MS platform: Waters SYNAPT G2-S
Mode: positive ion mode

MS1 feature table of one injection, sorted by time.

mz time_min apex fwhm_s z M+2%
358.1610 8.29 3.3e3 7 2 -
261.2184 8.29 2.7e3 7 - -
673.2982 8.32 5.8e3 9 1 6
689.2727 8.32 3.6e3 9 1 -
701.2921 8.41 1.3e3 9 1 -
402.3542 8.44 3.4e3 7 - -
583.4086 8.44 1.6e3 12 - -
149.0226 8.53 1.5e3 9 - -
701.3290 8.66 9.1e3 10 1 7
839.2816 8.66 7.0e3 8 1 23
717.3030 8.66 6.2e3 8 - -
823.3070 8.66 4.7e3 8 1 15
1072.5850 8.66 1.8e3 8 - -
818.3526 8.66 1.7e3 8 1 -
200.1991 8.66 1.7e3 6 - -
1071.8359 8.66 1.3e3 8 2 -
337.2711 8.69 8.3e3 8 1 -
542.3167 8.72 3.8e3 10 - -
261.2191 8.79 1.1e4 10 1 -
335.2551 8.79 9.3e3 8 - -
327.0751 8.79 7.5e3 6 - -
583.4082 8.82 1.4e3 9 - -
478.2889 8.85 4.5e3 7 - -
520.3344 8.91 2.8e4 9 1 -
98.9834 8.91 3.9e3 9 - -
289.1510 8.91 2.9e3 9 - -
537.2974 8.94 6.8e3 9 - -
353.2643 8.94 5.6e3 9 - -
161.0940 8.94 5.0e3 9 1 -
235.1664 8.94 4.7e3 9 1 -
553.2698 8.94 3.6e3 9 - -
249.1821 8.94 2.9e3 13 1 -
261.2181 8.94 2.9e3 11 - -
313.2705 9.00 5.6e3 13 1 -
430.3846 9.04 3.7e3 8 - -
457.2859 9.07 2.1e3 6 - -
618.4206 9.07 2.0e3 10 - -
325.2089 9.18 2.3e3 10 1 -
365.1323 9.21 1.3e4 14 1 3
381.1060 9.21 3.0e3 15 1 -
203.1046 9.24 3.5e3 10 - -
277.1769 9.24 2.7e3 12 - -
163.0736 9.24 1.7e3 12 - -
313.2700 9.24 1.6e3 10 - -
454.2888 9.28 2.4e3 10 - -
161.0944 9.28 2.2e3 8 - -
577.1994 9.28 1.9e3 10 - -
561.2228 9.28 1.5e3 12 - -
313.2310 9.28 1.3e3 15 - -
496.3347 9.34 3.8e4 7 - -
399.2467 9.34 8.6e3 7 1 -
421.2274 9.34 2.3e3 9 - -
299.1577 9.34 2.3e3 13 - -
892.5348 9.34 1.6e3 7 - -
335.1224 9.37 3.1e4 6 - -
351.0957 9.37 1.2e4 6 - -
149.0221 9.37 8.1e3 9 - -
505.1784 9.37 6.2e3 8 - -
395.2026 9.37 6.0e3 6 1 -
489.2051 9.37 5.5e3 8 1 -
522.3497 9.37 4.2e3 6 1 -
539.3131 9.37 2.4e3 10 - -
848.5082 9.37 2.1e3 9 1 -
337.2701 9.37 1.9e3 9 1 -
484.2486 9.37 1.7e3 6 - -
263.2338 9.37 1.4e3 9 - -
512.2802 9.40 4.5e3 8 - -
301.1385 9.54 8.8e3 8 1 -
273.1827 9.54 2.6e3 8 1 -
522.3516 9.57 3.3e3 8 - -
687.3501 9.73 1.8e4 8 - -
703.3244 9.73 8.2e3 8 1 -
708.5349 9.77 8.4e3 10 1 -
614.4422 9.77 5.1e3 10 - -
526.3885 9.80 3.0e3 6 1 -
570.4150 9.80 2.5e3 12 - -
313.2709 9.84 3.5e3 8 1 -
227.1988 9.84 3.1e3 10 1 -
655.3706 9.84 1.7e3 13 1 -
482.3640 9.84 1.3e3 6 - -
620.1537 9.94 8.3e3 8 1 -
575.0970 9.94 7.1e3 13 1 -
592.1225 9.94 2.1e3 10 1 -
597.0778 9.94 1.5e3 6 - -
546.3959 9.97 1.5e3 8 1 -
299.1978 10.01 1.4e3 22 2 -
570.5040 10.05 6.2e3 22 1 7
368.4212 10.05 3.1e3 8 - -
655.3877 10.05 2.0e3 12 - -
615.3986 10.05 2.0e3 25 - -
552.4945 10.05 1.5e3 27 1 -
597.3895 10.05 1.4e3 16 1 -
117.0691 10.08 2.0e3 10 - -
353.2650 10.08 1.9e3 14 - -
261.2186 10.08 1.5e3 10 - -
501.3531 10.21 7.6e3 6 - -
529.3833 10.21 1.6e3 13 - -
682.5189 10.24 1.6e3 18 1 -
513.3522 10.28 1.9e3 9 - -
729.3604 10.31 4.2e4 9 1 -
745.3337 10.31 2.8e4 9 - -
247.1153 10.31 3.0e3 11 - -
181.0840 10.31 2.0e3 13 - -
701.3653 10.35 8.8e3 9 - -
717.3386 10.35 4.5e3 9 - -
524.3660 10.39 7.7e3 6 1 -
501.3527 10.39 3.0e3 9 - -
520.3487 10.49 2.8e3 19 1 -
923.7106 10.49 1.4e3 27 - -
269.0971 10.59 1.4e5 10 1 -
241.0660 10.59 4.8e3 10 - -
743.3753 10.62 2.3e3 11 - -
299.1975 10.62 1.7e3 19 1 -
715.3804 10.66 4.4e5 7 1 -
731.3547 10.66 2.5e5 7 1 -
583.4091 10.66 1.8e5 9 1 9
565.3988 10.66 1.4e5 9 1 9
601.4174 10.66 6.1e4 9 1 7
600.4104 10.66 6.0e4 9 - -
599.4042 10.66 2.4e4 40 - -
547.3882 10.66 2.3e4 9 1 12
582.4002 10.66 1.5e4 9 - -
181.0841 10.66 1.3e4 7 - -
491.3463 10.66 1.1e4 9 1 -
411.2699 10.66 9.4e3 7 - -
581.3940 10.66 8.5e3 9 - -
473.3370 10.66 8.0e3 9 1 -
247.1150 10.66 5.9e3 7 - -
85.0639 10.66 4.9e3 7 - -
283.2026 10.66 4.7e3 9 - -
564.3894 10.66 3.3e3 9 - -
509.3561 10.66 3.0e3 13 - -
233.1513 10.66 3.0e3 9 - -
365.2442 10.66 2.7e3 12 - -
349.2494 10.66 2.7e3 9 - -
529.3780 10.66 2.5e3 14 - -
455.3257 10.66 2.2e3 14 - -
265.1923 10.66 2.1e3 9 - -
508.3488 10.66 2.0e3 9 - -
445.3045 10.66 1.9e3 12 - -
563.3838 10.66 1.9e3 9 - -
361.2496 10.66 1.8e3 7 - -
221.1516 10.66 1.8e3 11 - -
274.1972 10.66 1.8e3 12 - -
331.2392 10.66 1.7e3 14 - -
157.0999 10.66 1.5e3 9 - -
337.2705 10.70 3.4e3 40 1 -
263.2346 10.70 1.8e3 18 - -
618.4171 10.70 1.5e3 40 - -
245.2242 10.70 1.4e3 13 - -
907.7657 10.73 6.0e3 48 1 23
571.4669 10.73 4.5e3 52 1 -
547.4670 10.73 2.6e3 42 1 -
595.4667 10.73 1.8e3 46 - -
575.5313 10.73 1.8e3 30 - -
599.4984 10.77 1.6e5 25 1 -
881.7517 10.77 1.4e5 42 1 19
601.5129 10.77 1.3e5 28 1 14
855.7363 10.77 1.2e5 44 1 19
575.4985 10.77 9.8e4 28 1 19
573.4824 10.77 1.6e4 42 1 -
597.4822 10.77 1.1e4 44 1 -
549.4823 10.77 3.8e3 46 1 -
617.5072 10.77 3.1e3 44 1 -
627.5283 10.77 3.1e3 25 1 23
837.7254 10.77 2.9e3 42 1 28
863.7406 10.77 2.8e3 53 1 34
829.7200 10.77 2.6e3 48 1 -
369.3482 10.77 2.5e3 23 1 -
523.4673 10.77 2.3e3 40 1 -
589.4772 10.77 1.8e3 32 - -
605.5416 10.77 1.7e3 28 1 -
339.2858 10.77 1.7e3 30 - -
311.2527 10.77 1.5e3 15 - -
537.4827 10.77 1.4e3 25 - -
625.5130 10.81 2.4e3 25 1 -
853.7176 10.81 2.1e3 46 - -
743.3755 10.84 8.0e3 7 1 -
759.3484 10.84 5.4e3 11 - -
617.4134 10.84 3.1e3 30 - -
563.4973 10.84 1.3e3 48 - -
639.3961 10.88 4.3e3 23 1 -
551.4980 10.88 3.2e3 28 - -
655.3704 10.88 2.9e3 28 1 22
616.4042 10.88 1.6e3 28 - -
852.7107 10.88 1.4e3 21 - -
335.2549 10.88 1.3e3 62 - -
529.3835 10.92 6.9e3 9 1 10
601.5468 10.92 2.5e3 28 1 -
615.4928 10.95 6.3e3 21 1 -
729.3960 10.95 4.2e3 8 - -
554.5098 10.95 3.1e3 10 1 -
745.3715 10.95 3.0e3 12 1 -
928.8142 10.95 2.0e3 64 - -
961.5749 10.95 1.9e3 12 - -
885.7651 11.01 1.5e3 51 - -
282.2764 11.05 2.9e3 7 - -
111.0907 11.05 2.1e3 46 - -
98.9605 11.08 2.6e3 30 - -
155.1278 11.08 1.9e3 55 - -
